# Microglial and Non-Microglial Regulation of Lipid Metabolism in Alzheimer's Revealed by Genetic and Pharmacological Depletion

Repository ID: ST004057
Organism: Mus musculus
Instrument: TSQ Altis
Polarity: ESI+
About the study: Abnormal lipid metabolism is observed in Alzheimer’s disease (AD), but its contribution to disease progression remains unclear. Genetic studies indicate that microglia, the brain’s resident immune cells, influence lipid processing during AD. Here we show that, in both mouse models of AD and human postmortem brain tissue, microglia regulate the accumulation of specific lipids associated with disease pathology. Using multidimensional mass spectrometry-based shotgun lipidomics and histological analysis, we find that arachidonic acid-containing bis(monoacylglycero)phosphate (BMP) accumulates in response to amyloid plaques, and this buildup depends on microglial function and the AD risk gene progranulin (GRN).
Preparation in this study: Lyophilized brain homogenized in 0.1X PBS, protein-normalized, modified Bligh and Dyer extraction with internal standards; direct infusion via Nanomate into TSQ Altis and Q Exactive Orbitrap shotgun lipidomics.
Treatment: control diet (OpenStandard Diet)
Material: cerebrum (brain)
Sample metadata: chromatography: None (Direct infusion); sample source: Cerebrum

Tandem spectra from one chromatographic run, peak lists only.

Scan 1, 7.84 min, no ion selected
653.5029 6
679.4442 5
680.4263 100
681.4751 29
682.4494 6
737.6176 7
738.5148 6
739.5704 4
740.5200 22
741.5845 8
764.4355 3
765.5653 6
766.5336 77
767.5195 32
768.5490 15
787.5506 5
788.5353 36
789.5351 15
790.5878 7
791.6568 3
792.5746 8
793.5419 5
794.6170 18
795.5730 9
811.5402 4
812.5322 36
813.5617 20
814.5464 17
815.5554 11
816.5707 52
817.6266 21
818.5704 7
838.5693 6
839.4586 5
840.5715 20
841.5565 10

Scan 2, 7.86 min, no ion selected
653.4019 6
654.4981 4
679.4481 6
680.4022 100
681.4090 27
682.3128 4
737.5388 7
738.5169 7
739.5509 4
740.6118 29
741.5488 13
764.4807 4
765.5242 6
766.5454 88
767.6056 28
768.5232 14
769.5655 5
787.6024 5
788.5256 45
789.5208 14
790.5410 3
792.6047 7
793.6852 5
794.5987 27
795.6072 13
812.4949 38
813.5598 19
814.5759 17
815.5564 10
816.5738 35
817.6564 17
818.5677 7
838.5690 6
839.5266 8
840.5692 18
841.6044 8

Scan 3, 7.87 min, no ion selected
653.3920 11
679.4073 7
680.4545 96
681.4155 36
682.4536 5
737.5649 8
738.4810 8
739.5870 8
740.5211 32
741.5598 15
765.5718 9
766.5361 100
767.5420 44
768.5930 10
769.6082 4
787.5578 4
788.5179 42
789.5482 22
790.5118 8
791.5121 5
792.5524 11
793.5626 7
794.5695 26
795.6191 16
812.5543 46
813.5707 22
814.5172 20
815.5060 12
816.5692 38
817.5386 21
818.5182 5
819.5565 6
838.5117 9
840.6322 22
841.5805 8
842.5863 5

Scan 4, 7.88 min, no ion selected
653.5289 9
679.4230 7
680.4236 100
681.4402 34
682.4317 8
737.7152 13
738.5015 10
739.5362 6
740.4955 41
741.5665 18
742.5715 6
764.5364 5
765.5837 16
766.5480 100
767.5616 38
768.6005 15
769.5522 5
788.5338 56
789.4332 28
790.5393 5
792.5385 16
793.6417 8
794.6358 39
795.5763 14
812.5392 53
813.5428 25
814.6321 22
815.5378 12
816.5406 48
817.5638 25
818.4294 6
838.5629 16
839.6195 9
840.5574 25
841.7169 14
842.6302 6

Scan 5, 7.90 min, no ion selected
653.5727 7
679.4655 7
680.4446 99
681.4270 37
682.4148 9
736.5295 4
737.6263 10
738.5831 9
739.6053 4
740.5223 38
741.5388 10
764.5270 7
765.5597 11
766.5523 100
767.5652 39
768.5458 17
788.6211 53
789.4946 21
790.5602 7
792.6482 9
793.5667 9
794.5994 29
795.5892 9
796.5615 5
811.6252 5
812.5072 40
813.5049 20
814.5897 19
815.5562 13
816.5867 40
817.5833 18
838.5605 7
839.5336 7
840.5529 25
841.5746 9
842.5547 5

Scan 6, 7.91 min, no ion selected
653.4628 8
679.4191 7
680.4050 95
681.4374 31
682.4041 6
737.5099 10
738.5518 9
739.4586 6
740.5397 33
741.4709 11
764.5065 6
765.5728 9
766.5423 100
767.5441 34
768.5945 16
787.5051 4
788.5419 42
789.5300 25
790.6803 4
792.5476 11
793.6269 6
794.5972 24
795.5717 12
811.5602 4
812.5324 43
813.5407 21
814.5526 16
815.5977 10
816.5590 37
817.6595 19
818.5159 5
838.6021 11
839.6290 5
840.5574 26
841.5884 9
842.6338 5

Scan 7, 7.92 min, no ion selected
653.4325 7
679.4954 7
680.4485 100
681.4011 33
682.4666 7
737.5789 9
738.5331 8
740.5253 40
741.5148 12
764.4397 6
765.5856 14
766.5592 100
767.5488 44
768.5342 15
769.6190 5
788.5590 46
789.5402 19
790.5099 10
791.6394 5
792.5527 13
793.5731 6
794.5675 27
795.6083 14
796.5876 3
812.5502 39
813.5119 26
814.5821 19
815.5802 10
816.5943 48
817.5917 20
818.4196 4
838.5610 11
839.5251 6
840.5839 29
841.5911 10
842.4922 5

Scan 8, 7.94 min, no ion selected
653.5098 7
679.4837 5
680.4384 100
681.4405 32
682.4608 6
696.5711 3
737.5724 8
738.5812 11
740.5576 27
741.5687 10
765.6277 11
766.5260 94
767.6132 41
768.5510 22
769.6474 4
788.5447 46
789.5056 20
790.6342 11
792.5675 15
793.7270 7
794.5574 29
795.5925 14
796.4814 3
811.5161 3
812.5378 45
813.5224 19
814.5260 16
815.5748 8
816.5614 39
817.6613 19
818.5974 4
819.5705 3
838.4847 6
840.5509 29
841.6124 12
842.5972 3

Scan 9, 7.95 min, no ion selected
653.3750 9
679.3900 6
680.4017 100
681.4331 31
682.4871 9
737.6251 12
738.4750 9
739.4864 5
740.5156 27
741.4847 10
765.4994 13
766.5532 89
767.5724 39
768.5490 15
769.5667 7
788.5202 42
789.5458 21
790.5565 7
791.5343 4
792.5677 9
793.6532 10
794.5950 25
795.5903 12
811.4956 5
812.5229 44
813.6168 23
814.4796 23
815.5393 9
816.5655 47
817.5918 18
818.5974 8
838.5808 6
839.5702 7
840.5549 25
841.5668 14
842.5721 6

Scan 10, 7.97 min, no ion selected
653.5113 7
679.4529 6
680.4041 100
681.4521 34
682.3870 5
737.5859 11
738.5015 6
739.4637 6
740.5320 31
741.5067 13
764.5750 4
765.6595 9
766.5468 76
767.5737 34
768.5872 11
769.5729 5
788.5355 34
789.5414 18
790.5569 8
792.6132 6
793.5641 7
794.5919 19
795.5856 8
812.5188 38
813.5753 16
814.5522 15
815.6077 5
816.5807 35
817.6135 15
818.6110 5
820.6493 4
838.5991 7
839.5732 5
840.5527 18
841.6218 11
842.6336 5

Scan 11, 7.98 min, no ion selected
653.4503 5
654.4946 4
679.4583 7
680.4062 100
681.4093 35
682.3676 5
737.5995 9
738.4862 10
739.5271 6
740.5217 32
741.5151 12
765.5366 8
766.5184 82
767.5537 33
768.5765 14
787.5272 4
788.5038 45
789.5419 21
790.5636 7
792.6291 7
793.5671 7
794.6247 27
795.6341 12
811.6270 7
812.5532 44
813.5676 22
814.5688 16
815.5797 13
816.5656 40
817.5844 15
818.5637 5
838.5276 11
839.5740 9
840.5629 23
841.6442 11
842.6318 5

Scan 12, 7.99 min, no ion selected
653.4572 8
679.4649 11
680.4035 92
681.4049 33
682.3450 7
737.6353 9
738.5801 7
739.5303 8
740.5223 26
741.6136 9
765.5953 5
766.5527 100
767.6364 31
768.5732 16
788.5623 42
789.5394 16
790.5820 11
792.5803 12
793.5524 6
794.6047 31
795.6033 12
796.5624 4
811.5348 4
812.5670 37
813.5605 19
814.5311 16
815.5223 12
816.5554 36
817.5540 16
818.5861 5
836.6452 4
838.5667 13
839.6201 7
840.5887 27
841.5487 11
842.6223 5
